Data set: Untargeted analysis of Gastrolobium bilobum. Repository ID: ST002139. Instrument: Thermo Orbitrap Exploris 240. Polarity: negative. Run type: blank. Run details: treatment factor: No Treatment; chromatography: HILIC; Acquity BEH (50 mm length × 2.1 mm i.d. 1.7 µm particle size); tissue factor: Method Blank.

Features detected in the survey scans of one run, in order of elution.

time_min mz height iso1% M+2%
1.05 317.8303 2.8e4 - -
1.05 68.9958 7.5e4 - -
1.05 312.1722 5.7e4 - -
1.05 176.8173 5.4e4 - -
1.05 135.9710 4.8e4 - -
1.05 227.9999 4.7e4 - -
1.05 135.0425 3.8e4 - -
1.05 242.1762 3.4e4 - -
1.06 236.0048 1.4e5 - -
1.06 99.0088 1.0e5 - -
1.06 111.0087 3.7e4 - -
1.06 229.8742 3.3e4 - -
1.06 184.9927 2.8e4 - -
1.06 126.8810 2.7e4 - -
1.06 175.9417 2.6e4 - -
1.06 297.1530 1.2e5 - -
1.06 237.0252 9.1e4 - -
1.06 168.8363 4.0e4 - -
1.06 287.0021 3.1e4 - -
1.06 311.1687 2.2e5 - -
1.06 178.8152 9.1e4 - -
1.06 231.8107 5.0e4 - -
1.06 177.0921 2.8e4 - -
1.06 334.1020 1.0e5 - -
1.06 210.9836 3.6e4 - -
1.06 204.7915 3.2e4 - -
1.06 145.9497 3.2e4 - -
1.06 203.0737 2.6e4 - -
1.06 144.9918 5.3e4 - -
1.06 305.2159 3.2e4 - -
1.06 298.1565 3.0e4 - -
1.07 145.9309 3.2e4 - -
1.07 199.0065 2.9e4 - -
1.07 291.2000 3.8e4 - -
1.07 172.8304 3.5e4 - -
1.07 251.0204 3.1e4 - -
1.07 234.0345 2.8e4 - -
1.07 140.9861 2.6e4 - -
1.08 317.1119 7.4e4 - -
1.08 329.0851 3.9e4 - -
1.08 256.0197 3.6e4 - -
1.08 163.8396 2.8e4 - -
1.08 68.9957 8.5e4 - -
1.08 316.7392 6.4e4 - -
1.08 188.8878 2.7e4 - -
1.08 161.0456 2.7e4 - -
1.08 143.9520 3.0e4 - -
1.09 277.1844 5.4e4 - -
1.09 68.0016 1.2e5 - -
1.09 79.0176 3.9e4 - -
1.09 316.8746 3.5e4 - -
1.09 161.8425 3.7e4 - -
1.09 148.9188 3.0e4 - -
1.10 68.9958 1.0e5 - -
1.10 236.8305 4.1e4 - -
1.10 488.8075 2.9e4 - -
1.10 115.0037 3.8e4 - -
1.10 194.1034 7.8e4 - -
1.10 145.9309 3.8e4 - -
1.10 145.9498 3.2e4 - -
1.10 135.9711 3.0e4 - -
1.10 394.8906 3.7e4 - -
1.10 251.0204 3.3e4 - -
1.10 226.8012 2.6e4 - -
1.11 185.8453 3.8e4 - -
1.11 161.9136 3.5e4 - -
1.11 343.8937 4.0e4 - -
1.11 117.0196 2.9e4 - -
1.11 291.8800 4.4e4 - -
1.11 126.8810 3.9e4 - -
1.12 101.9809 3.4e4 - -
1.12 410.8649 3.2e4 - -
1.12 140.9862 3.0e4 - -
1.12 199.8050 2.8e4 - -
1.12 225.9781 4.3e4 - -
1.12 252.9162 3.2e4 - -
1.12 212.8642 2.8e4 - -
1.12 166.9937 2.9e4 - -
1.12 148.9702 4.2e4 - -
1.12 205.9233 3.1e4 - -
1.12 267.8747 2.8e4 - -
1.12 281.9504 2.6e4 - -
1.13 112.0152 3.0e4 - -
1.13 403.8314 2.6e4 - -
1.13 187.8887 3.3e4 - -
1.13 269.1313 3.2e4 - -
1.13 203.9368 4.0e4 - -
1.13 240.8552 3.0e4 - -
1.14 162.8934 3.1e4 - -
1.14 247.8922 2.8e4 - -
1.14 82.9719 4.1e4 - -
1.14 449.1505 4.1e4 - -
1.14 291.8801 3.9e4 - -
1.14 79.0176 3.6e4 - -
1.14 168.8363 3.6e4 - -
1.14 189.8529 3.4e4 - -
1.14 184.9930 3.1e4 - -
1.14 304.0858 3.1e4 - -
1.14 321.9037 2.7e4 - -
1.14 228.9047 3.1e4 - -
1.14 145.0507 2.6e4 - -
1.14 177.0921 3.6e4 - -
1.15 291.1997 2.9e4 - -
1.15 184.0324 3.2e4 - -
1.15 146.9350 3.1e4 - -
1.15 161.8425 4.3e4 - -
1.15 238.8583 3.0e4 - -
1.15 279.0391 4.6e4 - -
1.15 201.9061 4.0e4 - -
1.16 227.0600 5.0e4 - -
1.16 178.8154 3.0e4 - -
1.16 243.0623 4.4e4 - -
1.16 289.0678 5.4e4 - -
1.16 206.9218 3.3e4 - -
1.17 357.0552 4.9e4 - -
1.17 472.8337 3.4e4 - -
1.17 262.9760 3.4e4 - -
1.17 68.9958 8.2e4 - -
1.17 212.8643 3.6e4 - -
1.17 163.8396 3.0e4 - -
1.17 145.9309 3.0e4 - -
1.17 161.9136 2.6e4 - -
1.17 343.8935 3.8e4 - -
1.17 290.8537 3.2e4 - -
1.17 215.8689 3.2e4 - -
1.17 359.8674 3.1e4 - -
1.17 236.8303 2.6e4 - -
1.17 221.9029 3.0e4 - -
1.17 203.0751 2.9e4 - -
1.17 200.0233 2.8e4 - -
1.18 356.8291 3.5e4 - -
1.18 227.0550 6.2e4 - -
1.18 251.0204 3.8e4 - -
1.18 186.9341 3.5e4 - -
1.18 163.9858 2.6e4 - -
1.18 472.8331 4.1e4 - -
1.18 145.8623 3.2e4 - -
1.18 187.9288 3.1e4 - -
1.19 166.9937 3.2e4 - -
1.19 102.9336 2.7e4 - -
1.19 265.8772 9.4e4 - -
1.19 292.8963 6.3e4 - -
1.19 184.9929 4.4e4 - -
1.19 203.9368 3.2e4 - -
1.19 378.8104 2.8e4 - -
1.19 185.8455 2.8e4 - -
1.19 370.8391 2.6e4 - -
1.19 178.8151 3.4e4 - -
1.19 183.0371 6.0e4 - -
1.19 234.0343 3.0e4 - -
1.19 79.0178 3.6e4 - -
1.19 80.0016 3.5e4 - -
1.20 122.8945 6.2e4 - -
1.20 68.0142 4.8e4 - -
1.20 187.8502 3.1e4 - -
1.20 159.8694 3.6e4 - -
1.20 240.9021 2.0e5 - -
1.20 217.8779 5.3e4 - -
1.20 124.9840 2.1e5 - -
1.20 239.9035 1.8e5 - -
1.20 195.9060 9.8e4 - -
1.20 242.8991 4.9e4 - -
1.20 205.9232 3.2e4 - -
1.21 148.9702 3.4e4 - -
1.21 244.8969 3.2e4 - -
1.21 147.0186 3.1e4 - -
1.21 168.8870 1.6e5 - -
1.21 68.0016 1.3e5 - -
1.21 226.9092 1.3e5 - -
1.21 213.9166 6.4e4 - -
1.21 191.8617 3.7e4 - -
1.21 171.9470 3.1e4 - -
1.21 245.9842 2.3e5 - -
1.21 213.8835 1.7e5 - -
1.21 143.8652 1.4e5 - -
1.21 191.9284 4.4e4 - -
1.21 240.8711 3.9e4 - -
1.22 210.8673 8.9e4 - -
1.22 68.9958 8.0e4 - -
1.22 227.0532 6.0e4 - -
1.22 174.9263 3.4e4 - -
1.22 112.0153 3.2e4 - -
1.22 161.9137 2.6e4 - -
1.22 163.9288 7.3e4 - -
1.22 88.0040 6.3e4 - -
1.22 247.8922 4.9e4 - -
1.22 355.8501 2.6e4 - -
1.22 215.8807 1.7e5 - -
1.22 188.8947 9.4e4 - -
1.22 368.8577 4.2e4 - -
1.22 146.9349 3.8e4 - -
1.22 159.8787 9.0e4 - -
1.22 209.9190 5.8e4 - -
1.22 170.8843 5.5e4 - -
1.23 227.0583 7.3e4 - -
1.23 57.9757 3.6e4 - -
1.23 222.9135 3.6e4 - -
1.23 259.8162 3.5e4 - -
1.23 294.8307 3.4e4 - -
1.23 180.9189 4.3e4 - -
1.23 210.9837 3.0e4 - -
1.23 228.9866 4.5e4 - -
1.23 184.9929 3.1e4 - -
1.23 141.8681 2.2e5 - -
1.23 167.8366 3.5e4 - -
1.24 188.9493 4.2e4 - -
1.24 218.8762 6.2e4 - -
1.24 184.9843 4.8e4 - -
1.24 119.9469 3.8e4 - -
1.24 353.8490 9.6e4 - -
1.24 227.0607 6.2e4 - -
1.25 162.8935 4.1e4 - -
1.25 182.9195 3.1e4 - -
1.25 178.9204 3.3e4 - -
1.25 68.9959 6.9e4 - -
1.25 260.9161 3.1e4 - -
1.25 221.9031 2.8e4 - -
1.25 191.9321 6.8e4 - -
1.25 171.9469 4.9e4 - -
1.25 185.8454 4.0e4 - -
1.25 163.9858 3.6e4 - -
1.25 135.9710 3.1e4 - -
1.26 189.9315 1.5e5 - -
1.26 290.8536 3.8e4 - -
1.26 297.8272 2.6e4 - -
1.26 102.9488 1.4e5 - -
1.26 190.8586 1.1e5 - -
1.26 424.7972 4.9e4 - -
1.26 403.8314 4.8e4 - -
1.26 144.9918 4.1e4 - -
1.26 188.8615 1.9e5 - -
1.26 364.8724 9.9e4 - -
1.26 227.0568 7.0e4 - -
1.26 196.8931 3.4e4 - -
1.26 192.9286 1.6e5 - -
1.26 335.8620 7.1e4 - -
1.26 254.0153 3.7e4 - -
1.27 146.9234 1.1e5 - -
1.27 227.8946 2.8e4 - -
1.27 66.0098 8.9e4 - -
1.27 187.8887 4.6e4 - -
1.27 317.8303 3.0e4 - -
1.27 148.9391 2.8e4 - -
1.27 188.9331 1.4e5 - -
1.27 146.0347 6.1e4 - -
1.27 189.8527 5.2e4 - -
1.27 337.8434 5.1e4 - -
1.27 214.8735 4.2e4 - -
1.27 96.0203 3.7e4 - -
1.27 249.9422 3.6e4 - -
1.27 176.8173 3.4e4 - -
1.27 121.0394 3.3e4 - -
1.27 368.8572 3.2e4 - -
1.28 68.9958 7.2e4 - -
1.28 145.9417 5.8e4 - -
1.28 262.9760 4.2e4 - -
1.28 230.9985 3.9e4 - -
1.28 138.9069 3.4e4 - -
1.28 198.8903 2.9e4 - -
1.28 136.9098 1.1e5 - -
1.28 362.8756 7.1e4 - -
1.28 281.9501 6.9e4 - -
1.28 259.8163 4.4e4 - -
1.28 264.9472 3.9e4 - -
1.28 217.8778 3.3e4 - -
1.29 190.8884 6.4e4 - -
1.29 161.8846 5.8e4 - -
1.29 159.8938 3.7e4 - -
1.29 240.8709 4.8e4 - -
1.29 340.8541 4.1e4 - -
1.29 472.8329 3.9e4 - -
1.29 182.9196 3.2e4 - -
1.29 144.9918 3.1e4 - -
1.29 240.9103 2.8e4 - -
1.29 318.7376 2.8e4 - -
1.30 202.9289 4.9e4 - -
1.30 192.8904 2.9e4 - -
1.30 96.0203 3.8e4 - -
1.30 216.9441 3.6e4 - -
1.30 210.9837 3.3e4 - -
1.30 117.0193 2.3e5 - -
1.30 384.8460 6.6e4 - -
1.30 277.8766 5.2e4 - -
1.30 207.9309 3.2e4 - -
1.30 112.0152 3.1e4 - -
1.30 385.8453 7.9e4 - -
1.30 227.8944 4.2e4 - -
1.30 186.8641 7.6e4 - -
1.30 184.9929 4.4e4 - -
1.30 372.8080 3.9e4 - -
1.30 223.9085 3.7e4 - -
1.30 236.8304 3.6e4 - -
1.31 68.9958 7.5e4 - -
1.31 228.9047 5.6e4 - -
1.31 160.8926 3.7e4 - -
1.31 195.8553 9.4e4 - -
1.31 144.9433 6.6e4 - -
1.31 188.8877 5.5e4 - -
1.31 484.7901 5.3e4 - -
1.31 80.0016 5.0e4 - -
1.31 261.8925 1.2e5 - -
1.31 184.8898 4.8e4 - -
1.31 340.8546 3.9e4 - -
1.31 257.8192 1.6e5 - -
1.31 482.7893 9.8e4 - -
1.31 348.8591 8.0e4 - -
1.31 424.7972 5.3e4 - -
1.31 357.8804 5.1e4 - -
1.31 170.8841 4.7e4 - -
1.31 264.9472 4.6e4 - -
1.31 180.8129 3.4e4 - -
1.31 355.8490 3.4e4 - -
1.31 390.8375 3.3e4 - -
1.31 316.8013 3.2e4 - -
1.31 385.8318 3.1e4 - -
1.32 297.8690 5.0e4 - -
1.32 166.9936 4.1e4 - -
1.32 194.0530 4.0e4 - -
1.32 273.9182 3.7e4 - -
1.32 240.8553 3.3e4 - -
1.32 199.8868 2.1e5 - -
1.32 255.8221 1.7e5 - -
1.32 197.8522 1.0e5 - -
1.32 194.9243 7.5e4 - -
1.32 199.8501 5.8e4 - -
1.32 259.8162 5.4e4 - -
1.32 299.8659 3.6e4 - -
1.32 177.0630 1.3e5 - -
1.32 486.7658 7.8e4 - -
1.32 221.8424 6.0e4 - -
1.32 327.8593 4.3e4 - -
1.32 167.8367 4.1e4 - -
1.32 148.9188 3.9e4 - -
1.32 366.8572 1.1e5 - -
1.32 155.8970 4.5e4 - -
1.32 207.8368 3.6e4 - -
1.32 350.8685 3.3e4 - -
1.33 153.9000 1.3e5 - -
1.33 338.8593 1.1e5 - -
1.33 205.8398 4.4e4 - -
1.33 263.8893 9.1e4 - -
1.33 294.8308 3.9e4 - -
1.33 196.8932 2.8e4 - -
1.33 225.8974 8.7e4 - -
1.33 349.8673 1.5e5 - -
1.33 285.9086 1.2e5 - -
1.33 337.8613 4.3e4 - -
1.33 145.9308 3.9e4 - -
1.33 185.9473 2.7e4 - -
1.34 472.8339 3.5e4 - -
1.34 340.8365 1.7e5 - -
1.34 166.9936 3.1e4 - -
1.34 216.0878 2.8e4 - -
1.34 68.9958 8.1e4 - -
1.34 215.8686 5.8e4 - -
1.34 307.8560 9.5e4 - -
1.34 236.8306 5.1e4 - -
1.34 88.0040 4.4e4 - -
1.35 476.7370 4.0e4 - -
1.35 398.7942 3.2e4 - -
1.35 142.8966 2.8e4 - -
1.35 255.0877 3.4e4 - -
1.35 189.8528 4.9e4 - -
1.36 326.8300 1.3e5 - -
1.36 271.9214 7.8e4 - -
1.36 218.9650 3.4e4 - -
1.36 167.8368 3.5e4 - -
1.36 472.7603 2.7e4 - -
1.36 68.9957 8.6e4 - -
1.36 177.9032 4.9e4 - -
1.36 168.8755 4.0e4 - -
1.36 334.8636 7.3e4 - -
1.36 159.8693 4.9e4 - -
1.37 159.8868 8.8e4 - -
1.37 497.1676 8.0e4 - -
1.37 316.8013 5.0e4 - -
1.37 205.8398 4.4e4 - -
1.37 318.7375 4.2e4 - -
1.37 240.8553 3.3e4 - -
1.37 192.8904 3.0e4 - -
1.37 555.2206 4.0e4 - -
1.37 230.9983 3.4e4 - -
1.37 68.9959 7.3e4 - -
1.37 217.8656 4.9e4 - -
1.37 338.8411 4.7e4 - -
1.37 241.0722 7.3e4 - -
1.37 378.8102 7.1e4 - -
1.37 180.8129 5.9e4 - -
1.37 195.8945 4.7e4 - -
1.37 398.7941 3.7e4 - -
1.37 203.0748 3.4e4 - -
1.38 330.8071 7.6e4 - -
1.38 96.0203 4.1e4 - -
1.38 147.0186 3.8e4 - -
1.38 102.9488 9.9e4 - -
1.38 178.8152 8.3e4 - -
1.38 185.9473 3.5e4 - -
1.38 145.9309 2.9e4 - -
1.38 220.0323 1.2e5 - -
1.38 388.8415 9.0e4 - -
